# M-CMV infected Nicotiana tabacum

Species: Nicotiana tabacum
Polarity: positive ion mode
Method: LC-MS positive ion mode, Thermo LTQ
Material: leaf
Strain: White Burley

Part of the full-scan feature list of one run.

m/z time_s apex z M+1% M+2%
299.2 329 6.1e4 - - -
366.8 329 2.9e4 - - -
618.4 329 2.8e4 - - -
349.4 329 2.0e4 - - -
621.5 329 1.8e4 - - -
770.2 329 1.6e4 - - -
852.8 329 1.5e4 - - -
629.1 329 5.6e4 - - -
629.9 329 4.4e4 - - -
627.1 329 4.3e4 - - -
233.2 329 3.1e4 - - -
215.2 329 2.8e4 - - -
854.7 329 2.8e4 - - -
338.2 329 2.6e4 - - -
858.9 329 2.1e4 - - -
398.3 329 1.4e4 - - -
352.4 329 1.4e4 - - -
612.5 329 1.4e4 - - -
607.1 329 3.0e4 - - -
396.6 329 2.9e4 - - -
179.3 329 2.7e4 - - -
231.3 329 2.4e4 - - -
315.5 329 2.2e4 - - -
788.4 329 1.9e4 - - -
652.0 329 1.6e4 - - -
684.0 329 1.4e4 - - -
619.5 330 4.2e4 1 50 -
937.2 330 1.8e4 - - -
339.4 330 1.6e4 - - -
388.3 330 1.3e4 - - -
861.8 330 4.3e4 - - -
812.6 330 3.0e4 - - -
846.8 330 2.8e4 - - -
777.7 330 2.6e4 1 56 -
815.7 330 2.5e4 - - -
878.6 330 2.3e4 - - -
695.8 330 2.1e4 - - -
640.7 330 2.0e4 - - -
641.7 330 1.6e4 - - -
611.4 330 1.6e4 - - -
740.4 331 6.1e4 1 45 -
478.4 331 5.9e4 1 31 -
779.8 331 5.4e4 - - -
375.4 331 4.8e4 - - -
842.6 331 3.2e4 - - -
294.4 331 3.1e4 - - -
415.5 331 2.5e4 - - -
931.7 331 2.2e4 1 65 -
840.5 331 2.2e4 - - -
431.5 331 2.2e4 - - -
814.5 331 2.1e4 - - -
841.6 331 2.0e4 - - -
709.7 331 2.0e4 - - -
949.6 331 2.0e4 1 80 -
544.6 331 1.8e4 - - -
810.6 331 1.7e4 - - -
955.7 331 1.6e4 - - -
407.5 331 1.5e4 - - -
553.9 331 6.4e4 1 53 -
384.4 331 5.7e4 - - -
428.3 331 2.9e4 - - -
427.4 331 2.6e4 - - -
838.6 331 2.4e4 - - -
445.5 331 2.3e4 - - -
555.9 331 2.2e4 - - -
922.7 331 2.0e4 - - -
774.2 331 1.8e4 1 75 -
610.1 331 1.8e4 - - -
739.7 331 1.7e4 - - -
565.5 331 1.6e4 1 51 -
623.7 331 1.4e4 - - -
809.8 331 1.3e4 - - -
601.5 332 7.1e4 1 44 -
423.3 332 6.9e4 1 35 -
933.8 332 4.3e4 1 63 -
600.6 332 4.1e4 - - -
583.5 332 3.8e4 - - -
539.6 332 3.8e4 - - -
426.4 332 2.7e4 - - -
929.6 332 2.6e4 1 73 -
439.6 332 2.4e4 - - -
631.6 332 2.0e4 - - -
350.5 332 1.9e4 - - -
546.7 332 1.9e4 1 46 -
535.4 332 1.7e4 - - -
433.5 332 1.5e4 - - -
463.5 332 1.5e4 - - -
685.0 332 1.4e4 - - -
784.7 332 1.4e4 - - -
718.5 332 4.5e4 - - -
691.7 332 3.9e4 1 36 -
328.3 332 2.7e4 - - -
507.5 332 2.4e4 - - -
502.6 332 1.9e4 - - -
590.7 332 1.6e4 - - -
851.0 332 1.5e4 - - -
847.8 332 6.0e4 1 66 -
689.8 332 1.4e4 - - -
414.4 332 1.3e4 - - -
585.7 333 5.8e4 1 52 -
